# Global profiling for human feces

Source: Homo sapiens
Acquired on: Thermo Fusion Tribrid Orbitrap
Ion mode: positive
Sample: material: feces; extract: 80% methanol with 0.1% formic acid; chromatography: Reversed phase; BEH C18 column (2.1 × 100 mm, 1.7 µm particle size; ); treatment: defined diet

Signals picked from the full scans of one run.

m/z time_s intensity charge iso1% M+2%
165.139 158 2.2e5 - - -
254.150 158 2.1e5 - - -
318.166 158 1.5e5 - - -
103.055 159 9.1e5 - - -
255.134 159 9.0e5 - - -
121.084 159 8.6e5 - - -
279.171 159 7.3e5 - - -
281.150 159 7.1e5 - - -
242.114 159 7.0e5 - - -
202.108 159 6.7e5 - - -
123.044 159 6.6e5 - - -
226.071 159 4.6e5 - - -
206.081 159 4.4e5 - - -
244.166 159 3.6e5 - - -
265.155 159 3.6e5 - - -
169.050 159 2.7e5 - - -
267.098 159 1.6e5 - - -
344.182 159 1.5e5 - - -
243.170 159 1.3e5 - - -
230.642 159 1.2e5 - - -
159.113 159 1.1e5 - - -
149.096 159 9.9e4 - - -
176.092 159 8.6e4 - - -
119.086 159 8.1e4 - - -
290.139 160 7.4e5 - - -
227.139 160 6.4e5 - - -
223.060 160 3.1e5 - - -
273.108 160 2.9e5 - - -
257.150 160 2.7e5 - - -
307.141 160 2.5e5 - - -
217.071 160 1.9e5 - - -
225.112 160 1.5e5 - - -
221.129 160 1.2e5 - - -
243.134 162 1.3e6 - - -
219.134 162 1.1e6 - - -
279.134 162 1.0e6 - - -
143.118 162 8.3e5 - - -
206.118 162 6.1e5 - - -
231.170 162 5.7e5 - - -
241.071 162 5.5e5 - - -
